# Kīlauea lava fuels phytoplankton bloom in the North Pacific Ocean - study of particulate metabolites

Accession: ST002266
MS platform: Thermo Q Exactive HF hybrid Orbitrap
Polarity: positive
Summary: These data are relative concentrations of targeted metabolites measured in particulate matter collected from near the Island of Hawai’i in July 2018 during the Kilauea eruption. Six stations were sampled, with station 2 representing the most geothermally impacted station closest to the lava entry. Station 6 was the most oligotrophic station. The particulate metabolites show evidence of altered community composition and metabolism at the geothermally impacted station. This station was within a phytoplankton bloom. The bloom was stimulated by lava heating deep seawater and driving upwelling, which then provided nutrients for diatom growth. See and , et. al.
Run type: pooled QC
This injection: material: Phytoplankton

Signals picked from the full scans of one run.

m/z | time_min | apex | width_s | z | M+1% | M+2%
122.5567 | 11.15 | 4.2e4 | 10 | - | - | -
144.9945 | 11.15 | 4.0e4 | 9 | - | - | -
188.5634 | 11.17 | 1.2e5 | 3 | - | - | -
111.0205 | 11.18 | 4.5e5 | 5 | - | - | -
156.9906 | 11.18 | 1.8e5 | 7 | - | - | -
199.9880 | 11.20 | 5.0e5 | 14 | - | - | -
111.5411 | 11.20 | 2.4e5 | 51 | - | - | -
102.0917 | 11.21 | 7.8e4 | 2 | - | - | -
124.0413 | 11.21 | 1.0e5 | 9 | - | - | -
122.5384 | 11.21 | 3.9e4 | 4 | - | - | -
95.5460 | 11.22 | 3.5e4 | 27 | - | - | -
102.0273 | 11.22 | 6.0e4 | 4 | - | - | -
156.9906 | 11.23 | 1.4e5 | 3 | - | - | -
299.2581 | 11.24 | 6.4e4 | 8 | - | - | -
131.0350 | 11.25 | 4.7e4 | 9 | - | - | -
144.9957 | 11.26 | 3.9e4 | 7 | - | - | -
156.9906 | 11.28 | 1.3e5 | 3 | - | - | -
199.9879 | 11.28 | 4.7e5 | 4 | - | - | -
125.0454 | 11.29 | 5.4e4 | 17 | - | - | -
123.5453 | 11.30 | 1.2e5 | 336 | - | - | -
340.8154 | 11.30 | 4.9e4 | 120 | - | - | -
111.0206 | 11.31 | 4.4e5 | 12 | - | - | -
222.6223 | 11.31 | 5.5e4 | 5 | - | - | -
111.5221 | 11.32 | 4.6e4 | 10 | - | - | -
452.3947 | 11.32 | 4.4e4 | 5 | - | - | -
394.8274 | 11.33 | 4.0e4 | 26 | - | - | -
124.0413 | 11.34 | 8.4e4 | 7 | - | - | -
102.0410 | 11.34 | 7.2e4 | 15 | - | - | -
105.0451 | 11.35 | 9.9e4 | 106 | - | - | -
199.9880 | 11.35 | 4.9e5 | 5 | - | - | -
122.5563 | 11.35 | 5.2e4 | 9 | - | - | -
408.3684 | 11.36 | 9.5e4 | 4 | - | - | -
391.3418 | 11.36 | 7.8e4 | 5 | - | - | -
413.3238 | 11.37 | 6.5e4 | 4 | - | - | -
222.6233 | 11.37 | 4.9e4 | 8 | - | - | -
281.2951 | 11.37 | 3.7e4 | 5 | - | - | -
364.3421 | 11.38 | 6.9e4 | 4 | - | - | -
369.2977 | 11.38 | 5.9e4 | 5 | - | - | -
102.0917 | 11.39 | 8.9e4 | 10 | - | - | -
156.9906 | 11.40 | 1.4e5 | 6 | - | - | -
111.5222 | 11.40 | 5.3e4 | 7 | - | - | -
199.9880 | 11.42 | 5.2e5 | 4 | - | - | -
188.5634 | 11.42 | 1.3e5 | 9 | - | - | -
95.0496 | 11.42 | 1.0e5 | 14 | - | - | -
102.0917 | 11.42 | 8.4e4 | 12 | - | - | -
327.3370 | 11.43 | 3.9e4 | 4 | - | - | -
197.0201 | 11.44 | 5.4e4 | 7 | - | - | -
95.0486 | 11.44 | 7.3e4 | 1 | - | - | -
144.9955 | 11.44 | 3.9e4 | 6 | - | - | -
156.9907 | 11.45 | 1.4e5 | 8 | - | - | -
209.0767 | 11.45 | 4.8e4 | 4 | - | - | -
111.0206 | 11.46 | 4.3e5 | 6 | - | - | -
111.5380 | 11.46 | 4.0e4 | 7 | - | - | -
102.0257 | 11.46 | 4.4e4 | 7 | - | - | -
369.1251 | 11.47 | 4.3e4 | 3 | - | - | -
188.5634 | 11.48 | 1.2e5 | 9 | - | - | -
199.9880 | 11.49 | 4.8e5 | 4 | - | - | -
124.0413 | 11.49 | 8.9e4 | 6 | - | - | -
197.0201 | 11.49 | 5.1e4 | 5 | - | - | -
114.0174 | 11.49 | 3.8e4 | 23 | - | - | -
144.9945 | 11.50 | 4.2e4 | 4 | - | - | -
122.5570 | 11.50 | 4.2e4 | 9 | - | - | -
246.6591 | 11.51 | 2.0e5 | 3 | 2 | 31 | -
331.2843 | 11.51 | 1.4e5 | 3 | 1 | 19 | -
415.2368 | 11.51 | 6.7e4 | 2 | - | - | -
226.1458 | 11.51 | 8.4e4 | 3 | - | - | -
313.2737 | 11.51 | 7.6e4 | 4 | - | - | -
218.1566 | 11.51 | 3.5e4 | 2 | - | - | -
449.3839 | 11.53 | 4.7e4 | 4 | - | - | -
199.9880 | 11.57 | 4.8e5 | 7 | - | - | -
124.0412 | 11.57 | 8.2e4 | 5 | - | - | -
111.0206 | 11.58 | 4.5e5 | 18 | - | - | -
111.5222 | 11.60 | 4.4e4 | 10 | - | - | -
197.0201 | 11.62 | 5.0e4 | 4 | - | - | -
102.0258 | 11.62 | 3.8e4 | 14 | - | - | -
131.0351 | 11.62 | 3.7e4 | 9 | - | - | -
222.6222 | 11.63 | 5.3e4 | 6 | - | - | -
111.5380 | 11.63 | 4.3e4 | 2 | - | - | -
124.0414 | 11.64 | 8.8e4 | 3 | - | - | -
324.3262 | 11.64 | 5.7e4 | 3 | - | - | -
156.9906 | 11.65 | 1.3e5 | 7 | - | - | -
95.0496 | 11.65 | 8.1e4 | 15 | - | - | -
103.9559 | 11.66 | 2.3e5 | 17 | - | - | -
102.0917 | 11.66 | 9.8e4 | 5 | - | - | -
209.0768 | 11.66 | 6.1e4 | 16 | - | - | -
156.9907 | 11.67 | 1.3e5 | 4 | - | - | -
102.0273 | 11.67 | 5.9e4 | 5 | - | - | -
144.9710 | 11.67 | 4.1e4 | 2 | - | - | -
122.5387 | 11.67 | 3.8e4 | 2 | - | - | -
102.0917 | 11.70 | 8.6e4 | 8 | - | - | -
124.0414 | 11.70 | 9.0e4 | 6 | - | - | -
256.2636 | 11.71 | 2.7e5 | 3 | 1 | 17 | -
284.2949 | 11.72 | 4.1e4 | 4 | - | - | -
188.5634 | 11.72 | 1.1e5 | 12 | - | - | -
156.9907 | 11.73 | 1.4e5 | 10 | - | - | -
102.0269 | 11.74 | 7.9e4 | 4 | - | - | -
102.0411 | 11.74 | 6.9e4 | 4 | - | - | -
144.9707 | 11.74 | 5.2e4 | 2 | - | - | -
122.5384 | 11.74 | 5.1e4 | 2 | - | - | -
111.5380 | 11.74 | 4.2e4 | 5 | - | - | -
